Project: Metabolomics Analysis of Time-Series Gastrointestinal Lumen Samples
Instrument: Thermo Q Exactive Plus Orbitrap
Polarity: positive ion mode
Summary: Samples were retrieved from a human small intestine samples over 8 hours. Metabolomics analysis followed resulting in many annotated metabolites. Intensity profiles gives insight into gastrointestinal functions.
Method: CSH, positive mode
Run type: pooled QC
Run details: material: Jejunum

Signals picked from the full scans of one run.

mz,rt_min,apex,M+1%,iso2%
1350.8969,6.03,6.7e5,-,-
1075.7173,6.03,6.1e5,-,-
1363.8601,6.03,3.1e5,-,-
653.6581,6.03,2.5e5,-,-
642.5083,6.03,2.1e5,-,-
200.1927,6.03,2.0e5,-,-
167.1549,6.03,1.8e5,-,-
130.1619,6.03,1.3e5,-,-
821.4142,6.03,4.3e5,-,-
754.4291,6.03,3.5e5,-,-
177.3807,6.03,2.0e5,-,-
1427.0268,6.04,6.2e5,89,-
170.1174,6.05,8.9e5,-,-
706.4979,6.05,8.2e5,-,-
695.5015,6.05,8.0e5,-,-
187.6422,6.05,7.1e5,-,-
772.6326,6.05,7.0e5,44,-
191.1461,6.05,6.6e5,-,-
170.1221,6.05,5.9e5,-,-
1214.9881,6.05,5.9e5,90,-
152.0626,6.05,5.8e5,-,-
166.1162,6.05,5.6e5,-,-
754.5744,6.05,5.0e5,-,-
191.3915,6.05,5.0e5,-,-
304.1765,6.05,4.9e5,-,-
768.5892,6.05,4.3e5,-,-
170.3683,6.05,4.2e5,-,-
149.2118,6.05,3.9e5,-,-
153.0704,6.05,3.8e5,-,-
149.3233,6.05,3.8e5,-,-
187.8929,6.05,3.5e5,-,-
191.3968,6.05,3.4e5,-,-
170.3727,6.05,2.3e5,-,-
149.4350,6.05,1.6e5,-,-
633.4102,6.05,1.4e5,-,-
216.0799,6.05,1.3e5,-,-
152.4381,6.05,1.2e5,-,-
166.1117,6.06,8.5e5,-,-
663.1458,6.06,3.8e5,-,-
663.7817,6.06,3.1e5,-,-
168.0576,6.06,2.0e5,-,-
752.5277,6.06,1.6e5,-,-
680.1605,6.06,1.5e5,-,-
607.3929,6.07,8.9e5,40,-
753.4245,6.07,7.7e5,-,-
1373.9726,6.07,7.6e5,-,-
233.0370,6.07,4.3e5,-,-
723.5112,6.07,4.1e5,-,-
149.3265,6.07,1.3e5,-,-
177.1252,6.08,7.3e5,-,-
251.0478,6.08,7.2e5,-,-
187.8876,6.08,5.9e5,-,-
214.1446,6.08,5.1e5,-,-
177.1301,6.08,4.8e5,-,-
177.3762,6.08,4.0e5,-,-
648.4325,6.08,3.6e5,-,-
739.5551,6.08,3.1e5,-,-
639.6418,6.08,3.1e5,-,-
792.6088,6.08,3.0e5,-,-
1364.8651,6.08,3.0e5,-,-
214.0342,6.09,7.5e5,-,-
214.1061,6.09,4.8e5,-,-
142.9968,6.09,3.2e5,-,-
1301.9452,6.10,2.6e5,-,-
688.4486,6.11,2.8e5,-,-
214.1095,6.11,2.8e5,-,-
576.5254,6.11,2.1e5,-,-
726.4654,6.11,1.6e5,-,-
1075.7176,6.11,4.8e5,75,31
530.8628,6.11,1.5e5,-,-
197.1682,6.11,1.3e5,-,-
608.5269,6.12,4.9e5,42,-
214.1477,6.13,7.1e5,-,-
304.1788,6.13,1.9e5,-,-
655.4728,6.13,1.6e5,-,-
196.1803,6.13,1.5e5,-,-
159.0272,6.13,1.4e5,-,-
794.6148,6.14,3.3e5,45,-
613.4827,6.14,1.6e5,-,-
608.8791,6.14,2.0e5,-,-
804.5497,6.16,1.7e5,-,-
520.4744,6.16,1.6e5,24,-
237.0771,6.17,1.3e5,-,-
759.6408,6.18,1.4e5,-,-
662.5752,6.18,8.5e5,48,10
704.6215,6.18,5.0e5,47,-
689.5143,6.18,4.8e5,37,-
762.6036,6.18,3.4e5,-,-
424.8982,6.18,1.9e5,-,-
595.4720,6.18,1.9e5,-,-
430.2451,6.18,1.8e5,-,-
684.5584,6.18,1.7e5,31,-
196.1805,6.18,1.6e5,-,-
719.6404,6.18,1.5e5,-,-
258.1508,6.18,1.5e5,-,-
346.8822,6.18,1.5e5,-,-
675.5693,6.18,1.4e5,-,-
293.2488,6.18,1.3e5,-,-
173.0791,6.18,1.3e5,-,-
661.5543,6.18,1.2e5,-,-
410.8580,6.18,1.2e5,-,-
214.1502,6.19,5.5e5,-,-
415.2740,6.19,2.6e5,-,-
718.6374,6.19,1.9e5,-,-
466.8868,6.19,1.8e5,-,-
214.1130,6.21,2.1e5,-,-
142.0043,6.22,4.6e5,-,-
627.4986,6.22,2.3e5,46,-
763.6071,6.22,1.4e5,-,-
180.1026,6.22,1.4e5,-,-
139.1235,6.23,6.7e5,-,-
125.1078,6.23,4.5e5,-,-
472.9039,6.23,3.4e5,-,-
356.9107,6.23,2.8e5,-,-
540.8917,6.23,2.6e5,-,-
803.5469,6.23,2.5e5,-,-
488.8743,6.23,2.0e5,-,-
217.1056,6.23,1.8e5,-,-
436.3287,6.23,1.6e5,-,-
598.8505,6.23,1.4e5,-,-
498.9029,6.23,1.3e5,-,-
429.2417,6.24,6.8e5,-,-
352.8990,6.24,3.0e5,-,-
294.9401,6.24,2.5e5,-,-
218.9206,6.24,2.0e5,-,-
239.2257,6.24,1.8e5,-,-
138.1282,6.24,1.3e5,-,-
838.6417,6.24,1.9e5,67,-
198.1958,6.24,1.4e5,-,-
130.1617,6.24,1.3e5,-,-
214.1161,6.25,1.7e5,-,-
196.1598,6.25,1.6e5,-,-
816.6590,6.25,1.5e5,-,-
568.5687,6.26,4.6e5,43,-
790.6261,6.26,1.7e5,-,-
196.1621,6.28,1.3e5,-,-
420.8866,6.28,3.4e5,-,-
558.5113,6.28,1.9e5,-,-
579.4409,6.28,1.7e5,-,-
213.2284,6.28,1.7e5,-,-
214.9574,6.28,1.6e5,-,-
398.8994,6.28,1.4e5,-,-
534.8747,6.29,1.6e5,-,-
198.1965,6.29,1.4e5,-,-
278.8944,6.31,1.5e5,-,-
550.6310,6.31,6.5e5,41,-
584.5272,6.35,8.6e5,39,-
214.1453,6.35,6.6e5,-,-
605.4565,6.35,4.1e5,35,-
612.5591,6.35,3.0e5,43,-
549.4900,6.35,1.9e5,-,-
196.1802,6.35,1.6e5,-,-
1155.9760,6.35,1.5e5,-,-
668.6219,6.35,1.5e5,-,-
832.5085,6.36,4.1e5,35,-
449.3391,6.36,3.5e5,37,-
900.4971,6.36,2.3e5,-,-
744.5456,6.36,1.7e5,-,-
814.6351,6.36,1.6e5,-,-
130.1617,6.36,1.4e5,-,-
422.3281,6.37,1.5e5,-,-
822.4795,6.37,1.5e5,-,-
579.5372,6.37,1.3e5,-,-
236.1685,6.38,2.1e5,-,-
214.1130,6.38,1.7e5,-,-
416.3750,6.38,1.2e5,-,-
901.4998,6.38,1.2e5,-,-
435.3234,6.39,6.5e5,38,-
660.5591,6.39,5.0e5,56,-
688.5903,6.39,2.5e5,35,-
564.5008,6.39,2.5e5,50,-
681.4879,6.39,2.5e5,-,-
592.5290,6.39,2.2e5,-,-
569.4564,6.39,1.4e5,37,-
218.1524,6.39,1.3e5,-,-
359.3283,6.40,1.4e5,-,-
214.9579,6.41,1.7e5,-,-
213.2286,6.41,1.7e5,-,-
1208.0066,6.41,1.5e5,-,-
214.0343,6.41,6.9e5,13,-
566.5529,6.41,2.3e5,-,-
315.2113,6.41,1.5e5,-,-
158.0353,6.41,1.4e5,-,-
215.1058,6.41,1.3e5,-,-
695.6407,6.41,1.2e5,-,-
588.5351,6.43,2.8e5,46,-
575.5055,6.43,2.5e5,42,-
1005.7773,6.44,2.9e5,67,-
660.5955,6.44,2.9e5,-,-
694.6370,6.44,2.3e5,-,-
336.2521,6.44,2.0e5,-,-
608.5634,6.44,1.5e5,-,-
139.1235,6.44,7.6e5,-,-
135.1021,6.45,7.1e5,-,-
472.9039,6.45,2.8e5,-,-
239.2256,6.47,1.8e5,-,-
214.1130,6.47,1.5e5,-,-
674.6108,6.47,1.4e5,66,-
131.1632,6.48,6.4e5,-,-
611.4470,6.48,1.2e5,-,-
534.8746,6.48,1.8e5,-,-
424.8984,6.48,1.7e5,-,-
680.6210,6.48,1.7e5,-,-
633.4768,6.48,1.5e5,-,-
217.1057,6.49,1.6e5,-,-
466.8870,6.49,1.6e5,-,-
214.1165,6.49,1.4e5,-,-
214.0311,6.51,7.0e5,-,-
196.1598,6.51,1.5e5,-,-
530.8625,6.51,1.3e5,-,-
142.1595,6.51,1.2e5,-,-
659.4918,6.52,3.6e5,-,-
343.3333,6.52,2.6e5,-,-
350.2556,6.52,1.9e5,-,-
708.5141,6.52,1.6e5,-,-
773.6560,6.52,1.5e5,32,-
1234.0207,6.52,1.3e5,-,-
385.3806,6.52,1.3e5,-,-
341.3177,6.53,2.2e5,-,-
1032.7963,6.53,2.1e5,-,-
366.3744,6.54,1.5e5,-,-
709.5009,6.54,9.0e5,54,14
663.5698,6.54,8.5e5,-,-
692.6214,6.54,8.4e5,42,-
339.2905,6.54,6.3e5,24,-
337.2747,6.54,5.5e5,22,-
159.1367,6.54,3.4e5,-,-
160.3755,6.54,3.2e5,-,-
699.4727,6.54,2.9e5,48,42
650.5742,6.54,2.9e5,48,-
777.4892,6.54,2.3e5,-,-
159.1408,6.54,2.2e5,-,-
678.6061,6.54,2.2e5,-,-
677.5849,6.54,2.1e5,-,-
764.5771,6.54,1.9e5,-,-
913.4644,6.54,1.8e5,-,-
160.3797,6.54,1.8e5,-,-
180.1601,6.54,1.6e5,-,-
422.3281,6.54,1.5e5,-,-
159.3877,6.54,1.4e5,-,-
160.6266,6.54,1.3e5,-,-
845.4772,6.55,1.8e5,39,-
1031.7932,6.58,3.1e5,-,-
214.0678,6.58,2.4e5,-,-
383.3648,6.58,1.5e5,-,-
449.3392,6.60,2.1e5,-,-
410.8578,6.61,1.3e5,-,-
214.1168,6.61,1.5e5,-,-
220.9352,6.62,2.5e5,-,-
866.6729,6.62,1.4e5,-,-
840.6569,6.63,2.5e5,-,-
852.6580,6.63,1.5e5,-,-
211.1945,6.63,1.5e5,-,-
577.4825,6.63,1.4e5,-,-
818.6747,6.63,1.3e5,69,-
565.5691,6.64,7.9e5,48,13
803.5469,6.64,3.7e5,47,12
610.6271,6.64,3.7e5,-,-
666.6900,6.64,3.5e5,55,-
336.2522,6.64,1.8e5,-,-
302.1417,6.64,1.2e5,-,-
587.5514,6.65,4.2e5,37,-
652.6744,6.65,3.6e5,47,-
597.4878,6.65,3.4e5,-,-
217.1057,6.65,2.0e5,-,-
841.6606,6.65,1.5e5,-,-
414.8700,6.65,1.3e5,-,-
214.1461,6.67,7.2e5,-,-
611.6301,6.67,1.5e5,-,-
598.4908,6.67,1.3e5,-,-
237.0771,6.67,1.3e5,-,-
320.2574,6.68,3.8e5,-,-
352.8991,6.68,3.4e5,-,-
139.1235,6.69,7.5e5,-,-
603.4989,6.69,3.8e5,40,-
592.5323,6.69,2.1e5,-,-
534.8746,6.69,2.0e5,-,-
498.9029,6.69,1.5e5,-,-
173.0792,6.69,1.5e5,-,-
214.9581,6.70,1.8e5,-,-
213.2283,6.70,1.8e5,-,-
362.9277,6.70,6.5e5,-,-
159.0272,6.70,1.5e5,-,-
667.5301,6.71,2.6e5,48,-
662.5751,6.71,1.2e5,38,-
620.5641,6.72,1.8e5,-,-
315.2115,6.72,1.7e5,-,-
198.1967,6.72,1.4e5,-,-
293.2488,6.73,3.1e5,-,-
530.8626,6.73,1.6e5,-,-
398.8992,6.73,1.3e5,-,-
430.2453,6.74,1.9e5,-,-
724.4912,6.75,1.7e5,64,-
524.8459,6.75,1.2e5,-,-
624.5591,6.76,3.6e5,50,-
225.2101,6.76,3.0e5,-,-
239.2257,6.76,2.2e5,-,-
196.1808,6.76,1.8e5,-,-
679.4331,6.76,1.7e5,30,-
214.0644,6.76,1.6e5,-,-
415.2742,6.77,3.2e5,-,-
645.4885,6.77,2.6e5,51,-
214.1130,6.77,2.4e5,-,-
652.5905,6.77,1.4e5,-,-
430.9154,6.77,6.6e5,-,-
424.8984,6.77,2.0e5,-,-
258.1508,6.77,1.5e5,-,-
214.0307,6.79,6.2e5,-,-
196.1810,6.79,1.8e5,-,-
198.1969,6.79,1.6e5,-,-
252.0468,6.81,1.5e5,-,-
318.2418,6.82,2.4e5,17,-
805.5929,6.82,2.0e5,60,-
214.0388,6.83,1.2e5,-,-
139.1235,6.83,7.0e5,-,-
429.2418,6.83,6.9e5,-,-
789.6191,6.83,5.0e5,68,21
813.6894,6.83,2.3e5,39,-
420.8866,6.84,3.8e5,-,-
787.6722,6.84,3.0e5,-,-
636.5588,6.84,1.4e5,28,-
214.0714,6.85,3.8e5,-,-
346.8824,6.86,1.3e5,-,-
943.7404,6.86,3.1e5,-,-
788.6750,6.86,1.4e5,-,-
288.9233,6.87,5.9e5,-,-
216.9236,6.87,5.2e5,-,-
472.9040,6.87,3.6e5,-,-
294.9401,6.87,3.2e5,-,-
158.9647,6.87,3.1e5,-,-
198.1784,6.87,2.0e5,-,-
598.8503,6.87,1.6e5,-,-
196.1599,6.87,1.6e5,-,-
556.8622,6.87,1.2e5,-,-
591.5566,6.87,1.2e5,-,-
356.9108,6.88,3.0e5,-,-
278.8945,6.88,1.7e5,-,-
575.5173,6.89,5.8e5,-,-
540.8916,6.89,3.5e5,-,-
149.0604,6.89,3.5e5,-,-
562.5220,6.89,3.3e5,-,-
304.1787,6.89,1.5e5,-,-
214.1453,6.89,7.2e5,-,-
604.5690,6.89,6.8e5,-,-
137.1239,6.89,4.3e5,-,-
142.9968,6.89,3.3e5,-,-
488.8744,6.89,3.0e5,-,-
137.1273,6.89,2.8e5,-,-
608.8791,6.89,2.4e5,-,-
153.1392,6.89,2.2e5,-,-
1083.9338,6.89,2.0e5,-,-
137.3747,6.89,1.7e5,-,-
163.1127,6.89,1.6e5,-,-
144.1318,6.89,1.4e5,-,-
354.8959,6.89,1.3e5,-,-
137.3779,6.89,1.2e5,-,-
823.6499,6.90,2.2e5,-,-
196.1808,6.90,1.8e5,-,-
492.4412,6.90,1.4e5,-,-
676.8671,6.90,1.4e5,-,-
590.5543,6.91,2.1e5,-,-
466.8869,6.91,1.8e5,-,-
214.1176,6.91,1.5e5,-,-
214.0302,6.92,5.8e5,-,-
555.4682,6.92,4.1e5,-,-
605.5729,6.92,3.5e5,14,-
532.4823,6.92,3.2e5,-,-
579.5469,6.92,1.8e5,-,-
589.5328,6.92,1.8e5,-,-
1084.9371,6.92,1.5e5,-,-
822.6463,6.93,4.4e5,-,-
844.6912,6.93,3.2e5,43,-
800.6649,6.93,2.5e5,53,-
944.7438,6.93,2.2e5,-,-
149.0605,6.93,2.0e5,-,-
866.6727,6.93,3.5e5,-,-
218.9207,6.93,2.0e5,-,-
1122.9726,6.95,1.2e5,-,-
130.1617,6.96,1.8e5,-,-
867.6763,6.96,1.8e5,-,-
586.5431,6.96,6.2e5,38,-
607.4725,6.96,4.3e5,30,-
320.2574,6.96,3.3e5,-,-
981.7769,6.96,1.7e5,60,-
803.5461,6.96,1.7e5,-,-
217.1057,6.96,1.3e5,-,-
430.2451,6.96,1.3e5,-,-
334.2366,6.96,1.2e5,-,-
855.6749,6.96,1.2e5,-,-
214.1096,6.97,3.0e5,-,-
239.2257,6.97,1.7e5,-,-
638.5197,6.98,2.3e5,-,-
449.3390,6.99,2.4e5,35,-
436.3290,6.99,2.1e5,-,-
1186.0253,6.99,1.6e5,73,-
450.3596,6.99,2.0e5,-,-
214.0331,7.00,7.9e5,-,-
159.0272,7.00,1.7e5,-,-
158.0200,7.00,1.2e5,-,-
214.9579,7.01,1.9e5,-,-
